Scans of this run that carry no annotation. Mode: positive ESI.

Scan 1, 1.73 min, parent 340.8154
mz = { 117.016,123.031,150.991,161.007,163.113,173.077,181.045,192.959,195.178,196.804,227.165,228.873,229.209,242.022,243.169,247.256,248.271,256.928,279.187,283.040,285.072,294.214,296.225,298.073,305.210,309.131,313.741,314.117,321.133,322.111,322.386,323.086,323.318,323.918,325.073,327.992 };
intensity = { 563,333,249,318,278,340,433,277,232,236,504,264,352,317,458,284,210,246,298,344,178,383,352,656,543,451,252,209,378,333,365,999,175,695,224,262 };

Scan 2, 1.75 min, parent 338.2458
mz = { 123.122,136.834,147.147,163.133,182.978,186.019,197.044,213.084,216.981,217.959,221.210,221.959,222.217,223.063,223.928,225.119,227.029,247.251,248.022,251.962,253.041,255.146,262.022,263.034,276.115,279.112,296.178,296.997,298.709,303.124,303.284,304.149,315.991,319.030,321.237,331.022 };
intensity = { 270,249,295,818,413,318,176,168,207,180,296,571,310,213,262,343,413,241,192,255,439,174,216,216,168,614,285,290,346,462,185,336,228,999,763,193 };

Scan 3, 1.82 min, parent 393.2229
mz = { 134.105,171.037,175.084,199.050,208.849,211.221,226.209,242.959,249.024,251.064,253.106,267.185,268.130,269.175,279.112,281.279,294.291,310.195,314.209,322.132,323.117,325.371,335.094,340.288,357.805,359.212,363.059,365.255,370.457,371.344,372.326,375.226,376.297,376.960,377.305,378.187 };
intensity = { 77,52,61,112,101,61,70,51,53,178,52,114,999,424,90,94,69,115,66,54,80,63,136,51,114,67,65,66,102,70,58,227,97,77,82,68 };

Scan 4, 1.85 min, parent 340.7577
mz = { 111.135,126.020,135.116,138.178,174.959,178.867,187.148,197.053,223.022,227.268,227.951,230.211,254.156,265.313,271.178,276.178,280.928,281.134,281.899,283.116,285.147,288.741,291.209,295.031,302.898,307.022,315.840,320.846,321.199,322.088,322.280,323.205,323.655,324.088,325.122,329.678 };
intensity = { 177,170,216,188,190,257,219,262,179,330,214,266,309,300,192,253,257,185,204,285,206,230,213,422,187,204,183,306,560,999,373,391,176,384,426,218 };

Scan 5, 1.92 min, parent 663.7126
mz = { 334.163,335.154,336.159,375.741,408.096,436.209,459.899,489.273,495.262,495.513,496.255,514.214,514.470,536.116,551.273,551.618,552.258,564.623,571.866,573.089,573.368,581.929,599.084,606.022,607.324,608.325,609.459,615.957,640.281,640.560,641.699,644.148,645.836,647.142,647.929,649.340 };
intensity = { 118,94,90,67,55,59,52,59,249,55,336,101,56,114,831,65,533,70,74,60,60,53,54,55,999,454,56,69,92,58,94,119,72,114,107,53 };

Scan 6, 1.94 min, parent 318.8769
mz = { 113.991,119.053,124.017,161.991,191.097,196.147,199.178,201.991,205.834,211.055,211.975,219.998,221.022,227.834,243.054,246.976,248.115,251.072,255.053,271.991,273.865,283.031,287.960,291.115,294.751,295.839,296.023,296.857,297.733,298.117,299.087,299.354,299.999,300.336,301.045,302.037 };
intensity = { 57,57,80,59,62,53,56,41,78,289,46,48,53,41,42,115,135,50,44,110,44,122,47,147,57,54,38,80,59,93,262,63,86,153,999,92 };

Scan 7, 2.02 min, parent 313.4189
mz = { 108.930,113.897,117.023,125.094,125.928,130.865,136.967,145.115,164.053,165.147,166.982,174.146,175.085,189.065,203.147,204.196,204.991,212.023,221.147,222.866,238.996,239.277,242.171,257.151,259.303,267.089,267.928,268.217,276.085,277.242,279.053,286.085,293.835,295.067,296.253,297.115 };
intensity = { 128,159,192,148,179,106,140,125,144,286,329,130,110,157,154,181,164,202,194,201,306,238,140,281,148,171,234,121,160,182,118,405,393,583,999,313 };

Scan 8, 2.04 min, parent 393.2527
mz = { 134.035,135.037,149.044,149.934,151.119,173.112,181.044,182.178,185.172,199.047,211.053,213.181,227.043,251.087,252.209,261.022,267.113,268.146,269.022,291.209,309.230,315.959,332.908,334.948,335.288,347.069,352.138,356.122,370.823,371.769,373.079,374.985,375.242,376.259,377.197,378.242 };
intensity = { 74,130,101,110,65,73,76,92,96,159,86,158,90,149,70,73,329,999,284,98,70,81,70,107,72,123,80,87,151,113,100,75,108,670,104,113 };

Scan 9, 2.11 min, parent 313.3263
mz = { 109.095,122.961,125.035,134.928,137.153,149.053,161.116,193.959,195.063,207.928,211.085,228.198,236.184,237.991,239.090,246.116,252.046,253.116,255.053,266.147,266.834,267.083,268.903,276.012,279.116,285.084,285.834,288.803,289.872,291.692,294.130,295.142,295.772,296.295,297.233,303.178 };
intensity = { 298,321,361,222,664,561,220,274,442,675,255,203,224,417,735,725,811,839,209,336,635,498,376,568,375,206,512,220,456,283,281,883,472,999,571,294 };

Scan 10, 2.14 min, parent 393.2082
mz = { 136.022,149.035,173.053,210.960,224.144,226.116,227.192,235.084,237.052,239.234,249.102,251.102,254.147,265.109,268.128,269.082,280.032,284.303,314.959,319.710,321.112,323.340,333.027,334.037,334.948,335.170,351.898,352.175,357.128,370.320,371.330,373.979,375.280,376.206,380.874,391.335 };
intensity = { 47,189,56,108,87,45,80,87,68,47,83,202,64,61,999,225,61,59,98,179,53,104,125,62,52,143,72,102,55,88,86,55,100,213,48,48 };

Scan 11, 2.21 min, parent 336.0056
mz = { 134.959,147.053,153.959,155.084,195.010,197.990,211.879,213.019,222.016,225.832,231.280,234.928,236.094,237.090,251.962,252.928,254.897,259.865,261.133,276.898,278.002,278.994,280.178,286.099,290.015,291.939,293.109,294.991,301.102,305.044,315.960,316.896,317.981,318.964,330.971,331.137 };
intensity = { 434,366,374,344,421,310,559,576,331,304,465,427,360,406,593,312,388,306,319,447,374,417,385,487,787,999,381,388,553,316,681,430,314,855,525,327 };

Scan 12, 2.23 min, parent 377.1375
mz = { 159.119,182.053,195.040,197.138,226.997,239.053,248.020,250.215,251.083,252.115,253.163,264.085,279.250,289.931,293.178,296.245,305.134,306.240,310.991,330.068,332.172,332.835,333.204,335.022,337.175,338.365,347.299,347.858,350.959,353.366,355.845,356.242,357.799,360.994,361.253,362.241 };
intensity = { 157,116,163,314,113,166,157,216,999,131,268,91,86,126,83,176,159,84,109,87,99,86,166,135,175,104,97,97,87,110,129,86,167,206,345,132 };

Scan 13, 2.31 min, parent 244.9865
mz = { 103.115,107.116,119.084,120.064,130.017,136.084,144.834,147.053,149.145,157.083,159.140,161.019,171.177,173.085,180.939,182.990,183.990,185.073,189.015,198.205,199.067,201.082,203.897,209.084,212.147,215.203,215.959,216.183,217.098,219.866,221.837,224.929,225.147,226.078,227.018,227.254 };
intensity = { 244,73,109,999,102,105,132,81,78,59,123,217,71,244,53,121,120,347,165,412,372,69,181,187,233,214,121,191,264,390,173,336,670,170,545,143 };

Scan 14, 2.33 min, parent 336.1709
mz = { 133.109,166.929,169.990,198.117,202.834,210.081,215.980,216.887,222.112,223.991,224.960,238.028,239.124,240.052,244.178,252.043,254.163,256.157,257.180,263.251,263.990,266.130,269.929,272.343,278.001,291.005,291.897,300.272,301.267,303.834,314.366,316.021,317.201,318.964,319.176,323.847 };
intensity = { 274,206,228,258,254,353,347,353,604,558,555,386,437,218,262,250,293,337,464,293,402,540,403,239,298,412,639,216,339,278,375,776,999,440,553,226 };

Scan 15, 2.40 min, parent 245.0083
mz = { 101.111,119.982,135.167,146.959,159.115,163.147,169.176,170.923,173.146,184.897,186.208,196.803,197.059,200.996,203.113,209.154,211.147,215.050,217.016,217.236,222.926,225.147,226.084,226.960,227.149,228.068,243.084 };
intensity = { 37,268,758,138,362,264,310,768,147,126,133,54,31,999,126,605,205,468,65,304,148,125,144,232,538,966,252 };

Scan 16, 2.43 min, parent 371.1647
mz = { 110.956,126.930,128.967,129.991,133.112,146.948,196.084,216.897,227.145,228.146,238.866,241.054,247.266,258.180,259.016,266.178,297.984,299.991,310.103,311.153,325.939,334.128,334.405,335.152,336.055,343.000,347.740,348.900,351.174,352.339,353.139,354.069,354.264,355.019,355.335,359.178 };
intensity = { 213,206,937,200,398,999,362,172,172,226,254,569,200,203,944,172,209,207,224,771,283,440,228,253,251,186,988,191,646,249,364,427,500,445,358,195 };

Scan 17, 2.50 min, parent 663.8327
mz = { 333.968,448.053,449.334,495.166,495.364,496.228,496.670,497.235,507.022,529.928,550.085,551.239,552.290,552.900,553.160,570.491,598.210,601.836,603.022,606.964,607.323,607.670,608.323,609.180,610.180,616.054,626.053,635.781,636.617,645.054,645.494,646.085,647.123,647.278,653.960,655.241 };
intensity = { 56,43,48,195,87,338,59,97,45,39,56,686,373,59,98,45,40,41,49,55,999,105,288,59,52,48,41,63,42,57,47,50,66,48,47,87 };

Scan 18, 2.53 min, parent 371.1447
mz = { 111.007,129.028,146.998,159.084,191.084,199.142,215.178,224.053,232.990,240.005,258.210,259.018,259.249,260.959,283.210,286.959,287.245,308.053,310.135,311.175,324.028,326.045,333.167,335.151,336.050,341.178,347.797,348.710,350.085,353.089,354.392,355.089,356.022,357.929,359.147,366.022 };
intensity = { 231,999,229,256,157,167,204,181,316,270,144,680,135,206,285,146,152,150,258,432,233,172,224,286,367,216,347,151,163,718,542,975,151,145,176,225 };

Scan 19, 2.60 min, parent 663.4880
mz = { 334.050,336.134,383.972,432.335,495.186,496.190,497.144,498.553,513.960,521.304,533.999,549.133,550.813,551.292,551.601,552.272,554.731,565.273,583.115,598.681,600.678,607.278,607.548,608.316,616.223,626.440,633.085,634.321,637.197,640.086,641.553,642.722,643.653,646.137,650.209,653.022 };
intensity = { 106,67,45,40,130,136,60,42,48,46,51,51,40,320,72,186,71,52,39,48,43,999,49,198,41,43,39,51,43,43,39,40,71,70,49,50 };

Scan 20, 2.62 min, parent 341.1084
mz = { 109.081,125.033,149.115,159.959,160.990,177.053,199.146,233.147,238.178,238.999,243.123,244.209,249.241,253.085,254.113,257.959,269.178,271.283,281.030,282.115,284.991,294.994,296.231,304.243,311.059,312.081,317.897,320.936,321.152,322.212,323.103,323.264,323.836,324.127,325.147,325.853 };
intensity = { 177,147,163,178,187,148,156,323,197,136,154,199,214,185,266,202,204,280,511,152,115,166,321,386,542,263,185,200,327,999,220,130,306,129,117,114 };

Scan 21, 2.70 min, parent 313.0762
mz = { 111.036,119.021,123.139,133.131,138.178,151.096,151.959,191.073,201.181,203.959,211.141,213.015,218.959,221.115,222.053,228.162,237.171,251.241,257.151,268.113,268.958,275.228,276.178,277.136,279.200,281.008,285.709,289.990,290.928,292.897,293.171,295.143,295.743,296.066,297.085,311.334 };
intensity = { 897,530,757,876,317,300,251,244,324,426,578,796,385,309,342,751,586,471,663,463,342,564,368,693,571,793,390,543,405,443,460,999,372,772,249,243 };

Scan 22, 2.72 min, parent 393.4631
mz = { 149.868,170.994,181.047,199.054,211.070,215.108,221.084,239.190,251.106,264.971,267.149,268.150,269.137,274.834,279.022,280.084,281.109,283.233,292.210,293.164,323.208,329.907,333.230,335.173,348.990,351.241,351.976,356.366,370.764,372.678,374.033,375.178,376.256,377.301,378.896,382.173 };
intensity = { 85,172,86,99,102,146,93,151,315,91,87,999,337,87,128,101,129,112,137,107,130,101,141,215,158,90,104,125,128,108,94,107,115,202,87,155 };

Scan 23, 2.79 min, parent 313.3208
mz = { 104.116,109.053,117.053,120.990,131.146,137.131,139.147,141.178,143.116,159.102,167.099,168.959,171.065,177.147,184.029,187.896,193.085,222.053,228.147,236.960,240.181,250.897,253.109,255.991,257.201,267.087,273.929,279.261,284.209,292.742,294.960,295.924,296.322,297.152,301.897,308.939 };
intensity = { 284,230,290,186,333,292,372,213,601,360,448,198,252,182,228,182,312,187,247,226,187,497,293,606,507,206,499,577,330,472,999,452,579,780,278,559 };

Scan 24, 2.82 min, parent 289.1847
mz = { 146.116,160.022,162.866,178.959,189.084,199.022,201.091,208.776,208.994,211.057,212.053,213.177,219.084,227.209,228.084,229.021,229.214,241.003,242.022,244.139,245.022,246.928,255.005,256.084,261.084,263.241,264.746,265.740,269.150,269.933,270.985,271.120,271.323,272.093,272.897,273.274 };
intensity = { 104,79,86,104,112,110,65,39,90,823,99,54,111,51,43,77,109,387,88,209,146,145,120,53,76,156,40,109,206,336,999,192,72,410,81,175 };

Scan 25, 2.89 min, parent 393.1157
mz = { 134.087,149.023,167.116,180.053,199.169,200.053,205.022,213.101,222.928,225.149,251.179,267.126,268.130,269.188,278.827,279.148,289.147,303.997,317.182,322.246,335.135,337.241,347.159,348.958,349.941,355.684,364.973,365.304,366.025,371.456,372.140,375.288,376.274,381.984,384.053,389.366 };
intensity = { 148,748,216,190,144,112,217,136,129,113,226,589,999,242,263,151,190,112,108,149,341,107,107,150,150,156,319,236,315,280,129,187,473,157,130,123 };

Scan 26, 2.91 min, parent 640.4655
mz = { 181.022,196.138,197.134,268.803,301.084,314.023,377.058,397.022,427.048,427.361,459.022,488.991,490.209,504.991,527.246,543.398,561.932,569.991,579.170,587.391,588.022,590.709,593.428,593.762,600.615,603.055,610.053,619.053,621.543,621.946,622.387,623.931,626.398,629.502,631.178,635.480 };
intensity = { 358,999,241,293,205,289,184,294,194,239,284,288,208,223,515,191,234,198,305,229,204,320,223,286,263,303,682,199,197,547,226,253,385,491,215,403 };

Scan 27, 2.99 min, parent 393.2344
mz = { 148.939,150.013,151.076,159.029,171.082,196.957,224.105,239.163,250.116,251.116,267.044,268.178,269.159,279.006,283.209,322.157,324.147,334.137,335.145,347.082,353.240,356.233,363.134,371.072,371.397,374.058,374.837,375.189,375.444,376.059,376.340,377.713,379.283,382.428,382.904,383.122 };
intensity = { 364,130,130,203,164,135,206,152,159,497,542,999,298,218,214,130,141,129,270,170,214,119,181,300,192,243,375,503,140,396,253,195,146,228,158,158 };

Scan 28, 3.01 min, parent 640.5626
mz = { 196.081,196.962,197.142,214.083,217.866,309.979,356.084,412.960,428.137,433.335,481.741,482.848,502.554,511.116,526.031,527.290,545.240,550.616,565.647,574.366,582.144,584.771,586.863,587.950,592.245,595.615,599.912,608.523,610.241,612.226,619.053,621.052,622.334,623.023,623.994,630.875 };
intensity = { 999,169,226,222,153,149,233,286,235,184,244,197,432,150,148,149,167,211,487,160,277,259,248,146,237,220,158,165,189,168,250,573,176,435,290,365 };

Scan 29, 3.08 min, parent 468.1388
mz = { 197.835,203.149,231.084,261.053,270.134,274.991,280.022,299.992,306.178,326.272,336.128,337.161,338.147,340.182,356.118,360.116,377.906,410.255,414.229,419.928,420.461,422.047,423.118,424.134,427.211,428.022,429.123,431.959,440.084,448.085,448.893,449.154,451.271,452.091,452.321,466.220 };
intensity = { 109,47,57,63,104,59,135,110,76,69,999,79,89,56,126,52,75,108,83,117,58,51,72,75,70,67,134,50,67,64,62,185,120,96,152,125 };

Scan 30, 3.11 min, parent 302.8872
mz = { 153.986,155.055,170.928,187.990,190.209,199.896,215.096,222.959,224.928,228.148,238.990,244.178,245.147,254.933,256.173,257.008,257.928,265.053,265.928,267.008,274.040,277.784,278.849,280.052,280.781,280.897,281.738,283.059,283.234,284.075,285.027,285.266,286.742,289.022,289.253,297.272 };
intensity = { 159,74,53,95,67,43,94,108,45,113,56,37,58,165,75,365,70,37,40,251,51,105,251,48,156,44,95,999,78,526,229,91,152,86,43,200 };

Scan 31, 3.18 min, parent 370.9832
mz = { 106.116,111.086,129.000,146.943,147.165,163.131,175.209,182.048,185.147,187.093,199.134,203.084,225.991,233.071,239.053,259.125,281.122,282.209,296.116,309.116,311.660,317.977,323.250,325.803,331.056,334.078,340.080,341.335,347.699,349.897,351.075,352.303,353.173,354.221,355.084,368.952 };
intensity = { 306,307,909,465,297,713,262,683,463,348,346,222,251,354,217,471,852,248,240,284,227,360,260,613,271,523,756,206,454,232,966,297,642,538,266,999 };

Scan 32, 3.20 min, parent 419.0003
mz = { 148.985,180.834,190.053,194.959,225.991,229.059,252.116,253.209,295.115,310.211,328.008,331.901,338.116,344.022,347.716,350.991,371.022,372.866,373.948,378.368,381.930,385.225,390.736,392.202,396.428,397.241,399.156,400.191,401.159,402.111,407.713,409.963,415.725,416.166,417.011,417.261 };
intensity = { 92,54,69,97,61,82,57,53,93,94,170,64,97,54,87,60,77,56,56,60,53,155,86,76,107,95,82,337,999,184,137,64,79,274,87,134 };

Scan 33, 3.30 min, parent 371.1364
mz = { 111.018,121.013,129.080,133.104,141.037,147.036,163.111,169.078,180.922,191.085,199.031,239.097,240.809,241.087,259.111,268.087,278.116,281.168,282.053,292.044,300.949,310.141,323.117,326.140,332.159,334.032,342.973,347.755,351.334,352.145,353.071,353.987,354.199,355.034,361.834,364.897 };
intensity = { 436,256,762,470,298,709,261,267,492,314,974,712,415,374,708,312,334,320,346,234,268,553,385,343,260,507,238,385,236,243,999,508,498,380,376,318 };

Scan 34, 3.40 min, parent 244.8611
mz = { 116.897,120.072,130.080,135.021,135.834,142.052,146.115,148.053,160.928,161.119,167.990,169.086,171.085,173.011,174.923,183.071,184.084,189.022,195.208,200.932,201.119,203.022,207.085,215.063,216.068,217.202,219.989,223.991,225.110,226.116,227.092 };
intensity = { 160,637,32,95,275,79,61,184,179,328,189,73,91,170,52,580,175,133,84,176,255,590,195,999,278,554,102,267,666,290,755 };

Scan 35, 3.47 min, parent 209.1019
mz = { 121.042,147.018,149.053,153.173,166.177,186.879,189.076 };
intensity = { 259,80,779,132,220,999,332 };

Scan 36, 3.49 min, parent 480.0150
mz = { 199.803,212.113,287.084,293.147,307.128,310.137,341.993,347.087,378.178,390.035,392.092,398.965,409.303,415.682,417.935,421.138,434.902,435.218,439.967,442.084,443.430,444.139,445.054,447.053,451.153,458.097,460.168,460.319,460.883,461.121,461.735,462.154,463.361,463.685,464.147,472.022 };
intensity = { 126,118,125,127,156,281,203,139,147,135,135,137,179,245,184,155,155,125,145,301,140,469,217,207,121,237,429,320,168,441,128,999,329,255,313,117 };

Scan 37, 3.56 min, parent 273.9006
mz = { 111.107,119.990,138.178,144.106,157.022,158.803,166.145,186.053,194.134,196.148,197.053,200.178,209.142,214.105,215.100,219.022,227.063,228.147,237.117,237.965,238.168,242.906,243.077,244.997,249.897,252.965,254.236,255.048,256.072,257.079,258.209,259.889 };
intensity = { 26,31,38,125,38,25,24,40,21,176,27,70,28,340,29,28,29,35,42,42,81,40,38,65,31,58,21,140,999,22,22,44 };

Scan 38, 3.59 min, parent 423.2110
mz = { 193.084,199.144,235.105,239.055,240.084,243.057,251.934,257.125,269.178,272.205,279.147,285.117,290.138,293.143,308.159,309.936,323.170,343.141,348.891,361.166,361.945,363.972,365.147,377.197,378.961,380.020,380.697,381.908,386.006,393.024,398.976,399.897,404.170,405.099,406.784,407.492 };
intensity = { 220,325,327,387,224,470,999,318,207,267,323,284,498,185,429,241,277,318,394,209,341,179,365,231,238,291,267,215,238,178,195,335,796,487,472,349 };

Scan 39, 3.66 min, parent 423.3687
mz = { 126.084,166.115,186.811,205.147,235.022,252.022,252.930,263.971,290.102,292.290,293.080,304.053,310.139,331.897,336.079,365.928,368.992,370.004,370.297,373.866,375.334,379.151,379.971,386.275,391.077,392.042,394.057,401.770,404.137,405.012,405.238,407.057,407.804,415.897,418.307,418.836 };
intensity = { 138,244,144,216,161,999,144,228,137,257,320,207,248,151,577,202,140,223,248,270,150,291,192,238,185,301,146,213,137,463,422,401,341,167,181,205 };

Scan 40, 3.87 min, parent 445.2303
mz = { 133.032,145.044,146.928,171.007,177.041,189.043,195.051,207.028,214.750,215.063,232.999,239.152,251.073,259.000,295.111,309.083,311.124,339.104,346.098,357.157,368.994,373.303,383.097,387.031,397.075,401.195,402.036,407.098,410.234,425.100,425.431,426.000,426.212,427.169,428.171,431.927 };
intensity = { 929,621,141,137,939,637,145,810,183,514,134,548,605,127,636,293,146,540,152,999,147,277,172,209,122,720,265,203,250,286,249,224,179,530,660,237 };

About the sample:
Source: Fungi
Mass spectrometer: amaZon X
Preparation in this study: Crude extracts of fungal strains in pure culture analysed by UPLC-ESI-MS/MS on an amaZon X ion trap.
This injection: method: UPLC-ESI-MS/MS, amaZon X; material: crude extract of pure fungal culture; setting: root endosphere isolate
Data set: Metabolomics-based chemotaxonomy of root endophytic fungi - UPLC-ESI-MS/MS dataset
